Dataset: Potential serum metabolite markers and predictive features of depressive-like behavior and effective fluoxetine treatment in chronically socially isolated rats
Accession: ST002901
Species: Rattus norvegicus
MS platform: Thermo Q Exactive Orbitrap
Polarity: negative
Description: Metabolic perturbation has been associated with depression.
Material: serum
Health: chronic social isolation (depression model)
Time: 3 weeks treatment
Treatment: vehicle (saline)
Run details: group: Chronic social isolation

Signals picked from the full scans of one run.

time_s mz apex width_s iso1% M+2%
167 199.0385 3.0e4 27 - -
167 264.0895 2.4e4 23 - -
167 167.8375 2.2e4 13 - -
167 172.0414 2.0e4 27 - -
167 113.0258 2.0e4 40 - -
167 88.0045 1.6e4 17 - -
167 143.0725 1.2e4 20 - -
170 112.9870 4.4e5 29 - -
170 86.0001 2.6e5 20 - -
170 587.3359 2.5e5 13 - -
170 234.0621 1.7e5 16 - -
170 806.4161 1.7e5 13 - -
170 202.0728 1.5e5 13 - -
170 398.1013 1.2e5 16 - -
170 853.4052 9.5e4 10 38 -
170 549.3431 9.4e4 13 - -
170 174.0779 9.2e4 16 - -
170 392.0479 7.9e4 20 - -
170 61.2641 6.2e4 13 - -
170 303.1085 4.8e4 20 - -
170 292.1224 4.7e4 20 - -
170 265.1478 4.3e4 29 - -
170 400.0979 4.0e4 13 - -
170 209.0494 3.5e4 13 - -
170 156.0315 2.1e4 16 - -
170 144.0677 2.0e4 33 - -
174 680.4026 3.6e5 13 - -
174 347.1169 3.5e5 16 16 -
174 91.0043 3.5e5 20 - -
174 708.4336 2.9e5 13 40 -
174 164.0131 2.8e5 23 - -
174 128.0312 2.2e5 10 - -
174 253.0927 1.7e5 13 - -
174 208.0656 1.6e5 19 - -
174 247.0282 1.6e5 16 - -
174 778.3849 1.6e5 13 - -
174 825.3740 1.5e5 13 - -
174 188.9504 1.1e5 56 - -
174 128.0296 9.1e4 13 - -
174 169.0185 7.5e4 13 - -
174 494.2582 7.3e4 13 - -
174 155.8753 6.5e4 62 - -
174 352.1227 5.1e4 16 - -
174 73.9707 4.8e4 72 - -
174 128.0745 4.6e4 16 - -
174 373.0966 3.4e4 19 - -
174 290.8739 3.1e4 26 - -
174 164.8919 2.7e4 29 - -
174 199.0079 2.4e4 26 - -
174 531.1569 2.0e4 16 - -
174 117.9300 1.5e4 62 - -
177 163.0411 4.3e5 13 - -
177 134.0386 3.8e5 16 - -
177 279.0598 2.9e5 16 - -
177 133.0307 2.9e5 16 - -
177 593.3444 2.9e5 13 37 -
177 467.0224 2.4e5 13 - -
177 456.0606 1.9e5 13 - -
177 691.3282 1.8e5 16 - -
177 178.0280 1.8e5 16 - -
177 129.0336 1.6e5 16 - -
177 227.9611 1.6e5 16 - -
177 484.0011 1.5e5 13 - -
177 134.8664 1.1e5 29 - -
177 146.0623 9.1e4 16 - -
177 523.3273 8.9e4 16 36 -
177 166.0099 8.8e4 19 - -
177 738.3176 8.4e4 13 - -
177 160.8979 7.7e4 29 - -
177 131.0387 7.3e4 13 - -
177 108.0467 7.3e4 19 - -
177 68.2532 6.8e4 13 - -
177 149.0617 6.6e4 13 - -
177 136.8641 5.6e4 33 - -
177 263.0916 5.0e4 19 - -
177 362.1645 4.0e4 23 - -
177 218.0675 3.7e4 26 - -
177 231.0625 3.4e4 16 - -
177 82.0303 3.2e4 32 - -
177 157.0516 2.2e4 23 - -
180 187.0255 2.7e5 16 - -
180 128.0406 2.5e5 16 - -
180 128.0319 2.2e5 19 - -
180 132.8690 1.9e5 29 - -
180 162.0571 1.9e5 13 - -
180 162.0406 1.7e5 16 - -
180 327.1085 1.2e5 13 - -
180 181.0014 1.1e5 13 - -
180 179.0027 1.1e5 13 - -
180 237.0443 9.0e4 16 - -
180 244.0463 8.5e4 19 - -
180 188.0572 6.3e4 16 - -
180 191.0317 6.1e4 19 - -
180 373.1505 6.0e4 23 - -
180 235.0828 4.8e4 10 - -
180 556.2991 4.6e4 16 - -
180 424.0317 4.5e4 13 - -
180 126.9062 4.5e4 19 - -
180 128.0763 3.9e4 19 - -
180 170.0468 3.8e4 16 - -
180 232.0828 3.5e4 19 - -
180 143.0360 3.4e4 10 - -
180 181.0185 2.1e4 46 - -
180 165.0203 2.0e4 33 - -
180 89.0419 2.0e4 32 - -
180 332.1175 1.7e4 20 - -
180 152.9874 1.5e4 29 - -
183 218.9973 2.3e5 16 - -
183 190.0729 2.2e5 16 - -
183 363.1661 1.3e5 13 - -
183 199.0732 1.2e5 10 - -
183 162.0499 5.5e4 29 - -
183 166.0476 4.4e4 10 - -
183 213.0135 4.3e4 19 - -
183 194.0135 4.0e4 19 - -
183 246.0983 3.8e4 10 - -
183 231.0878 2.5e4 32 - -
183 144.0465 2.4e4 52 - -
183 113.0006 1.7e4 72 - -
186 414.0960 3.9e5 16 18 26
186 91.0043 3.0e5 19 - -
186 197.0131 2.5e5 16 - -
186 486.0169 2.3e5 13 21 -
186 173.0099 2.1e5 13 - -
186 201.0887 1.3e5 16 - -
186 230.0131 7.6e4 16 - -
186 228.9848 6.8e4 13 - -
186 240.0339 6.7e4 13 - -
186 428.0655 5.2e4 13 - -
186 111.0101 4.3e4 13 - -
186 431.2107 2.9e4 19 - -
186 101.9348 2.3e4 62 - -
186 362.0013 2.0e4 16 - -
190 266.9943 1.5e5 29 - -
190 228.0342 8.2e4 16 - -
190 110.9593 7.0e4 13 - -
190 248.0776 6.8e4 26 - -
193 513.0139 2.5e5 16 - -
193 133.9930 1.7e5 13 - -
193 146.0470 1.1e5 19 - -
193 197.8085 8.4e4 19 - -
193 61.2542 6.1e4 19 - -
193 239.0775 5.3e4 13 - -
193 488.0328 4.6e4 13 - -
193 385.9404 3.6e4 16 - -
193 261.0879 3.0e4 13 - -
193 225.0618 2.1e4 59 - -
196 508.0584 2.7e5 16 20 8
196 324.9691 2.7e5 16 - -
196 121.0671 2.1e5 26 - -
196 165.0565 1.8e5 35 - -
196 245.0256 1.1e5 16 - -
196 245.0235 7.0e4 13 - -
196 160.8430 5.2e4 16 - -
196 199.8057 4.7e4 16 - -
196 162.8402 4.3e4 16 - -
196 245.0294 4.2e4 16 - -
196 136.9925 4.1e4 16 - -
199 119.0514 5.2e5 16 - -
199 487.0011 1.9e5 10 - -
199 510.9981 1.6e5 13 - -
199 543.1176 1.6e5 13 - -
199 322.9535 1.3e5 13 - -
199 112.9729 7.4e4 13 - -
199 506.0430 6.6e4 10 - -
199 281.0888 6.6e4 13 - -
199 195.8115 6.2e4 19 - -
202 316.7389 2.4e5 10 - -
206 134.8959 4.5e5 13 - -
206 100.9346 2.7e5 121 - -
206 66.0097 1.7e5 143 - -
206 120.9024 1.5e5 29 - -
206 205.0359 1.3e5 19 - -
206 287.0230 1.1e5 23 - -
206 136.8927 1.1e5 29 - -
206 193.0358 9.2e4 16 - -
206 178.8812 7.2e4 39 - -
206 224.8038 6.6e4 16 - -
209 91.0043 5.1e5 32 - -
209 145.0516 4.8e5 16 - -
209 257.0780 3.7e5 10 - -
209 230.9973 3.4e5 22 - -
209 134.0503 3.3e5 10 - -
209 146.0620 2.9e5 13 - -
209 131.0360 2.9e5 16 - -
209 147.0309 2.8e5 16 - -
209 217.0652 2.5e5 16 - -
209 72.9932 2.5e5 16 - -
209 203.0569 2.0e5 16 - -
209 178.0517 2.0e5 16 - -
209 325.1841 1.9e5 22 - -
209 200.0573 1.9e5 13 - -
209 108.0228 1.8e5 13 - -
209 216.8942 1.8e5 19 - -
209 119.0309 1.7e5 13 - -
209 403.1973 1.7e5 19 - -
209 293.1759 1.6e5 19 - -
209 159.0672 1.4e5 16 - -
209 177.0775 1.4e5 23 - -
209 203.0025 1.4e5 16 - -
